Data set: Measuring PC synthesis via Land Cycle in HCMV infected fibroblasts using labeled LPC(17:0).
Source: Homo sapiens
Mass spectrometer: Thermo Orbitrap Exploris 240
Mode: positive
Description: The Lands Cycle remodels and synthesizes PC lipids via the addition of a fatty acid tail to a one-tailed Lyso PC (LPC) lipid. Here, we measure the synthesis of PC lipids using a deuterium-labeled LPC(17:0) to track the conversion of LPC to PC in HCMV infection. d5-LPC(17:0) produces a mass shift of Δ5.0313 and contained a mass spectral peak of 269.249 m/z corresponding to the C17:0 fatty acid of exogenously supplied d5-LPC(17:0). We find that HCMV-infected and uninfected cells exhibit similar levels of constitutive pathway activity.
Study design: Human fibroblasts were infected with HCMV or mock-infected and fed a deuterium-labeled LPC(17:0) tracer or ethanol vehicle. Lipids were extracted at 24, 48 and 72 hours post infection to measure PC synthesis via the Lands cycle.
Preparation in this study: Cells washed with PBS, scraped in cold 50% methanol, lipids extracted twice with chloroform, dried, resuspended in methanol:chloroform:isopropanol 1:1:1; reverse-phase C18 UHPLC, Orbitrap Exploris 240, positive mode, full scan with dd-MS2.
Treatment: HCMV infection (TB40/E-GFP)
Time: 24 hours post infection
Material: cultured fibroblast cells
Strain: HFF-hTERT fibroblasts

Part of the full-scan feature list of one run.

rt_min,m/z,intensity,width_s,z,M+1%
6.46,905.584,7.3e4,6,-,-
6.47,625.519,4.7e5,5,1,50
6.47,683.538,3.7e5,8,1,49
6.47,823.532,2.3e5,7,1,54
6.47,421.365,1.2e5,4,-,-
6.47,986.670,9.7e4,3,1,50
6.47,489.415,8.6e4,18,-,-
6.47,804.575,7.2e4,6,1,49
6.48,690.507,6.3e5,12,-,-
6.48,959.750,1.5e5,4,1,81
6.48,534.452,1.4e5,8,-,-
6.48,738.564,1.2e5,7,-,-
6.48,1195.767,1.1e5,5,1,83
6.48,578.499,8.6e4,4,-,-
6.48,708.553,7.7e4,6,-,-
6.48,399.383,7.7e4,4,-,-
6.48,817.579,7.6e4,9,-,-
6.48,791.530,7.4e4,8,-,-
6.48,635.484,7.2e4,7,-,-
6.48,736.549,7.2e4,7,-,-
6.48,1217.747,6.9e4,5,-,-
6.48,769.611,6.9e4,6,-,-
6.48,455.313,6.7e4,14,-,-
6.49,339.289,6.9e5,8,1,28
6.49,775.547,6.4e5,8,1,51
6.49,437.360,3.1e5,4,1,20
6.49,397.368,1.9e5,4,-,-
6.49,415.378,1.4e5,4,-,-
6.49,876.669,1.2e5,8,1,72
6.49,552.160,7.4e4,3,-,-
6.49,881.483,7.3e4,4,-,-
6.49,517.446,7.0e4,48,-,-
6.50,819.513,4.4e5,5,1,59
6.50,723.541,4.2e5,8,1,45
6.50,759.515,8.1e4,4,-,-
6.51,757.537,2.1e5,10,1,55
6.51,640.588,1.6e5,6,1,48
6.51,734.497,1.5e5,16,-,-
6.51,887.499,1.1e5,8,1,53
6.51,813.497,9.9e4,5,-,-
6.52,366.373,6.2e5,6,1,29
6.52,871.531,5.7e5,7,1,48
6.52,1026.693,5.6e5,5,1,66
6.52,1048.675,4.8e5,4,1,49
6.52,589.519,4.6e5,8,-,-
6.52,568.457,2.7e5,5,1,42
6.52,928.590,2.0e5,6,-,-
6.52,893.513,1.9e5,7,1,59
6.52,699.541,1.8e5,6,1,38
6.52,828.566,9.5e4,6,-,-
6.52,934.549,7.5e4,4,-,-
6.52,833.515,6.9e4,3,-,-
6.53,941.512,1.0e5,4,1,51
6.53,806.555,9.4e4,11,-,-
6.53,551.503,7.4e4,3,-,-
6.53,467.493,7.3e4,4,-,-
6.54,914.575,6.8e5,4,1,56
6.54,801.553,4.5e5,4,1,56
6.54,1265.770,2.4e5,5,1,75
6.54,885.647,2.3e5,5,1,55
6.54,1243.789,1.9e5,5,1,62
6.54,637.519,1.8e5,4,1,40
6.54,1260.814,8.4e4,5,1,61
6.55,866.575,7.3e5,8,1,51
6.55,802.596,4.2e5,14,1,53
6.55,662.476,1.1e5,6,1,41
6.55,844.614,1.0e5,3,-,-
6.55,952.594,7.7e4,4,-,-
6.55,520.509,7.5e4,3,-,-
6.55,756.479,7.0e4,18,-,-
6.56,917.512,7.4e5,4,1,52
6.56,895.606,3.9e5,4,1,47
6.56,849.549,3.4e5,8,1,51
6.56,974.669,2.7e5,4,1,64
6.56,610.577,2.1e5,5,1,42
6.56,590.522,1.9e5,9,1,28
6.56,900.561,1.9e5,4,1,62
6.56,911.499,1.8e5,4,1,54
6.56,985.500,1.6e5,4,1,63
6.56,741.552,1.5e5,8,-,-
6.56,924.270,1.3e5,5,1,70
6.56,490.462,1.3e5,4,-,-
6.56,979.483,1.2e5,4,1,59
6.56,764.579,1.0e5,16,-,-
6.56,963.746,9.5e4,5,1,52
6.56,711.588,7.3e4,4,-,-
6.56,700.254,7.1e4,22,-,-
6.56,950.669,6.6e4,7,-,-
6.57,463.378,4.3e5,5,1,28
6.57,717.526,3.8e5,15,-,-
6.57,711.540,3.3e5,6,1,38
6.57,780.575,2.7e5,6,1,59
6.57,445.368,2.3e5,6,1,33
6.57,480.405,1.4e5,6,-,-
6.57,1255.788,1.2e5,4,1,60
6.57,921.531,1.1e5,5,-,-
6.57,520.421,7.9e4,6,-,-
6.57,299.273,7.4e4,4,-,-
6.58,1060.675,6.5e5,4,1,57
6.58,785.531,3.7e5,6,1,45
6.58,915.725,1.7e5,4,1,74
6.58,618.550,1.4e5,4,-,-
6.58,708.537,6.8e4,3,-,-
6.58,807.512,6.7e4,5,-,-
6.59,1277.770,1.2e5,4,1,63
6.59,1197.783,9.3e4,5,-,-
6.59,492.427,7.5e4,37,-,-
6.59,238.253,7.3e4,5,-,-
6.61,726.505,3.7e5,10,-,-
6.61,763.547,1.9e5,5,1,56
6.61,536.504,1.7e5,6,1,37
6.62,709.554,8.1e5,13,-,-
6.62,601.519,7.0e5,5,1,38
6.62,469.365,2.6e5,4,1,44
6.62,823.547,2.0e5,6,1,46
6.62,962.670,8.7e4,4,-,-
6.62,794.492,8.1e4,11,-,-
6.62,795.552,7.8e4,6,-,-
6.62,845.528,7.6e4,6,-,-
6.62,899.500,6.7e4,4,-,-
6.63,883.531,9.1e5,5,1,57
6.63,548.504,4.3e5,4,1,32
6.63,905.513,2.5e5,5,1,61
6.63,818.590,2.3e5,10,1,51
6.63,938.669,1.8e5,6,1,56
6.63,875.499,1.4e5,6,1,48
6.63,734.568,1.2e5,8,-,-
6.63,582.550,1.0e5,4,-,-
6.63,860.609,6.9e4,4,-,-
6.63,943.483,6.8e4,6,-,-
6.64,881.513,4.6e5,6,1,47
6.64,949.500,1.1e5,6,1,63
6.64,736.492,8.7e4,5,-,-
6.64,830.591,6.8e4,6,-,-
6.65,916.591,8.7e5,4,1,48
6.65,716.523,8.5e5,16,-,-
6.65,921.547,4.4e5,4,1,54
6.65,710.557,3.6e5,11,-,-
6.65,770.494,2.1e5,11,1,38
6.65,639.534,1.9e5,5,1,37
6.65,727.508,1.9e5,11,-,-
6.65,760.513,1.6e5,14,1,52
6.65,899.564,1.6e5,5,-,-
6.65,943.528,1.5e5,4,-,-
6.65,857.585,8.9e4,6,-,-
6.65,274.274,7.9e4,7,-,-
6.65,534.488,6.8e4,6,-,-
6.66,748.512,4.9e5,16,-,-
6.66,562.519,9.0e4,3,-,-
6.66,550.353,8.5e4,19,-,-
6.67,738.548,3.4e5,4,1,48
6.67,1209.782,2.3e5,4,1,76
6.67,1231.766,1.3e5,4,1,71
6.67,636.593,1.2e5,6,-,-
6.67,528.407,1.1e5,19,-,-
6.68,266.284,4.7e5,4,1,21
6.68,512.504,2.9e5,6,1,38
6.68,688.492,2.5e5,9,1,60
6.68,871.698,2.3e5,3,1,41
6.68,766.537,2.2e5,9,1,45
6.68,327.289,1.4e5,4,-,-
6.68,737.555,1.0e5,7,-,-
6.68,824.579,8.7e4,17,-,-
6.68,814.596,7.3e4,13,-,-
6.69,773.528,1.2e5,3,-,-
6.69,764.521,1.0e5,8,-,-
6.69,806.590,1.0e5,6,1,71
6.69,712.491,9.3e4,5,-,-
6.69,768.574,9.0e4,4,-,-
6.69,975.516,7.2e4,3,-,-
6.70,886.623,1.7e5,5,1,67
6.70,437.273,1.5e5,6,-,-
6.70,591.459,1.1e5,14,-,-
6.70,762.219,8.8e4,16,-,-
6.70,790.248,8.6e4,3,-,-
6.70,223.064,7.6e4,3,-,-
6.71,342.017,4.2e5,4,-,-
6.71,864.641,2.7e5,4,1,58
6.71,342.997,2.6e5,4,-,-
6.71,324.986,1.8e5,5,-,-
6.71,449.115,1.7e5,4,-,-
6.71,901.513,1.5e5,4,-,-
6.71,447.099,1.5e5,4,-,-
6.71,357.049,1.2e5,4,-,-
6.72,357.013,5.9e5,5,-,-
6.72,750.564,5.4e5,4,1,29
6.72,907.528,4.9e5,6,1,47
6.72,401.076,4.9e5,4,1,32
6.72,466.141,4.5e5,4,1,17
6.72,489.146,4.4e5,3,-,-
6.72,847.530,3.9e5,4,-,-
6.72,371.065,3.4e5,4,-,-
6.72,343.014,3.4e5,4,-,-
6.72,225.043,3.3e5,4,-,-
6.72,842.576,3.3e5,5,1,75
6.72,433.082,3.0e5,4,-,-
6.72,638.656,2.8e5,6,1,36
6.72,825.545,2.7e5,14,-,-
6.72,878.648,2.7e5,8,1,63
6.72,844.509,2.6e5,17,-,-
6.72,355.070,2.0e5,4,-,-
6.72,759.570,1.7e5,4,1,52
6.72,753.546,1.5e5,8,-,-
6.72,461.115,1.4e5,4,-,-
6.72,796.511,1.3e5,5,-,-
6.72,866.492,1.2e5,4,-,-
6.72,479.320,1.2e5,14,-,-
6.72,241.038,1.1e5,4,-,-
6.72,299.062,1.1e5,8,-,-
6.72,676.528,1.1e5,8,-,-
6.72,969.499,1.0e5,4,-,-
6.72,782.494,1.0e5,14,-,-
6.72,869.512,9.9e4,3,-,-
6.72,498.400,8.9e4,6,-,-
6.73,1062.691,7.9e5,4,1,65
6.73,1235.799,5.6e5,4,1,62
6.73,1257.780,2.7e5,4,1,78
6.73,771.515,2.0e5,3,-,-
6.73,227.022,1.5e5,4,-,-
6.73,491.144,1.2e5,3,-,-
6.73,965.689,1.2e5,4,-,-
6.73,427.173,1.0e5,4,-,-
6.74,928.591,7.8e5,5,1,57
6.74,611.185,3.2e5,27,-,-
6.74,820.509,1.5e5,7,-,-
6.74,548.467,1.4e5,10,-,-
6.74,1057.735,1.4e5,3,-,-
6.74,722.565,9.3e4,4,-,-
6.74,999.518,8.6e4,5,-,-
6.75,632.528,4.7e5,4,1,40
6.75,755.542,4.6e5,12,-,-
6.75,721.585,3.9e5,6,1,49
6.75,933.546,3.8e5,6,1,60
6.75,565.519,3.2e5,5,1,39
6.75,809.576,2.3e5,13,-,-
6.75,721.461,1.9e5,4,1,44
6.75,553.390,1.6e5,4,-,-
6.75,652.538,1.5e5,3,-,-
6.75,775.569,1.2e5,8,-,-
6.76,876.640,4.7e5,4,1,84
6.76,988.685,3.7e5,7,1,48
6.76,829.044,3.2e5,5,-,-
6.76,964.684,2.2e5,8,-,-
6.76,772.518,1.5e5,4,-,-
6.76,661.528,1.3e5,4,-,-
6.77,804.553,7.3e5,8,1,41
6.77,736.572,5.7e5,10,1,26
6.77,726.059,4.8e5,4,-,-
6.77,797.584,2.6e5,11,-,-
6.77,845.512,1.9e5,7,-,-
6.77,464.264,1.3e5,6,-,-
6.78,792.554,6.9e5,9,-,-
6.78,664.527,4.9e5,9,1,66
6.78,787.527,4.7e5,6,-,-
6.78,676.491,3.5e5,8,-,-
6.78,898.623,3.3e5,6,-,-
6.78,748.573,2.7e5,5,-,-
6.78,534.488,2.5e5,3,-,-
6.78,743.586,2.3e5,7,-,-
6.78,422.217,1.4e5,28,-,-
6.79,1052.709,7.9e5,4,1,63
6.79,793.542,7.8e5,7,1,50
6.79,931.527,6.7e5,7,1,52
6.79,741.526,5.8e5,7,-,-
6.79,723.049,3.3e5,4,-,-
6.79,749.515,2.6e5,15,-,-
6.79,513.415,2.2e5,9,-,-
6.79,750.508,1.9e5,12,-,-
6.79,551.371,1.8e5,9,-,-
6.79,762.505,1.7e5,8,-,-
6.79,602.527,1.6e5,8,-,-
6.79,537.166,1.3e5,8,-,-
6.80,774.528,3.2e5,17,1,80
6.80,538.519,2.9e5,6,-,-
6.80,1074.692,2.8e5,5,1,94
6.80,808.509,2.5e5,14,-,-
6.80,766.561,2.2e5,8,-,-
6.80,925.515,2.1e5,4,-,-
6.80,794.592,1.9e5,4,-,-
6.80,371.265,1.9e5,6,-,-
6.80,568.363,1.9e5,18,-,-
6.80,862.536,1.5e5,7,-,-
6.80,790.595,1.5e5,5,-,-
6.81,829.545,1.8e5,4,-,-
6.83,572.488,7.4e5,10,1,38
6.83,801.692,5.4e5,4,1,55
6.83,764.533,4.0e5,8,-,-
6.83,520.509,3.9e5,4,-,-
6.83,919.528,3.6e5,9,-,-
6.83,341.269,3.4e5,11,-,-
6.83,952.684,3.1e5,4,-,-
6.83,557.452,2.0e5,5,-,-
6.83,786.589,1.7e5,13,-,-
6.83,625.236,1.5e5,19,-,-
6.84,873.623,3.7e5,4,-,-
6.84,896.532,2.7e5,4,-,-
6.84,902.581,2.5e5,5,-,-
6.84,596.565,1.7e5,7,-,-
6.84,377.215,1.7e5,19,-,-
6.84,504.405,1.5e5,7,-,-
6.84,564.429,1.5e5,4,-,-
6.85,254.284,4.2e5,4,-,-
6.85,824.541,4.0e5,16,-,-
6.85,520.363,2.6e5,24,-,-
6.85,977.687,1.4e5,4,-,-
6.85,492.425,1.0e5,8,-,-
6.86,1261.814,7.2e5,6,1,81
6.86,447.347,4.0e5,5,-,-
6.86,1283.796,3.9e5,6,1,78
6.86,548.467,2.3e5,4,-,-
6.86,834.585,2.3e5,14,-,-
6.87,785.513,5.6e5,12,-,-
6.87,738.507,5.5e5,6,1,52
6.87,895.528,5.2e5,7,-,-
6.87,935.562,4.8e5,6,1,46
6.87,653.551,3.0e5,4,-,-
6.87,664.492,2.2e5,4,-,-
6.87,832.241,2.1e5,6,-,-
6.87,807.496,1.8e5,6,-,-
6.87,636.496,1.6e5,8,-,-
6.88,767.562,8.2e5,16,-,-
6.88,252.269,6.2e5,4,1,21
6.88,874.625,1.5e5,4,-,-
6.89,820.509,2.3e5,11,-,-
6.89,901.575,1.8e5,9,-,-
6.89,1223.798,1.6e5,5,-,-
6.90,918.606,5.5e5,9,1,66
6.90,923.562,2.8e5,7,1,68
6.91,726.505,1.9e5,6,-,-
6.91,502.353,1.9e5,30,-,-
6.91,637.605,1.8e5,3,-,-
6.91,479.319,1.3e5,6,-,-
6.92,784.510,8.7e5,16,-,-
6.92,532.470,5.6e5,4,1,39
6.92,806.491,3.3e5,9,-,-
6.92,651.567,3.2e5,8,1,57
6.92,724.489,2.9e5,8,1,58
6.92,804.611,2.6e5,4,-,-
6.92,766.596,2.3e5,6,1,45
6.92,691.547,1.6e5,10,-,-
6.92,641.551,1.5e5,7,-,-
6.92,502.410,1.4e5,9,-,-
6.92,826.595,1.2e5,6,-,-
6.92,813.498,1.1e5,5,-,-
6.93,736.585,5.5e5,6,-,-
6.93,611.608,3.9e5,4,1,53
6.93,765.644,3.4e5,8,-,-
6.93,900.639,3.2e5,4,1,75
6.93,668.618,3.1e5,6,1,62
6.93,474.467,2.9e5,2,-,-
6.93,1271.797,2.7e5,7,-,-
6.93,536.485,2.2e5,2,-,-
6.93,802.537,2.0e5,7,-,-
6.93,483.272,1.5e5,9,-,-
6.94,861.547,5.7e5,3,-,-
6.94,810.526,5.3e5,16,1,59
6.94,1249.814,5.2e5,6,1,92
6.94,858.526,4.2e5,12,-,-
6.94,441.225,3.7e5,19,-,-
6.94,796.508,3.5e5,9,1,61
6.94,790.546,2.5e5,21,-,-
6.94,835.528,2.4e5,8,-,-
6.94,832.509,1.7e5,11,-,-
6.94,401.399,1.6e5,3,-,-
6.94,998.288,1.6e5,4,-,-
6.94,820.605,1.3e5,5,-,-
6.94,752.596,1.2e5,2,-,-
6.94,279.159,1.2e5,6,-,-
6.95,856.591,6.8e5,5,1,48
6.95,579.534,6.2e5,5,1,52
6.95,878.656,5.1e5,4,1,83
6.95,830.570,2.2e5,8,1,70
6.95,883.528,1.8e5,3,-,-
6.95,621.406,1.6e5,4,-,-
6.95,563.428,1.5e5,13,-,-
6.95,450.357,1.2e5,6,-,-
6.95,699.257,1.2e5,10,-,-
6.96,917.599,9.3e4,4,-,-
6.97,693.614,4.7e5,7,1,38
6.97,786.533,2.2e5,4,-,-
6.97,785.533,2.1e5,3,-,-
6.97,840.567,2.0e5,4,-,-
6.97,442.228,1.4e5,6,-,-
6.98,818.570,7.9e5,8,-,-
6.98,1054.725,4.6e5,4,1,57
6.98,778.535,4.4e5,9,-,-
6.98,714.507,3.8e5,6,-,-
6.98,823.601,3.3e5,8,-,-
6.98,803.708,2.9e5,3,-,-
6.98,607.434,2.8e5,6,-,-
6.98,1076.707,2.6e5,4,1,63
6.98,540.535,2.2e5,3,-,-
6.98,668.583,1.8e5,4,-,-
6.99,712.488,7.1e5,6,1,43
6.99,776.521,5.0e5,6,-,-
6.99,921.544,2.9e5,4,-,-
6.99,613.515,2.8e5,5,-,-
6.99,453.394,1.6e5,4,-,-
6.99,423.214,1.5e5,4,-,-
6.99,798.562,1.5e5,5,-,-
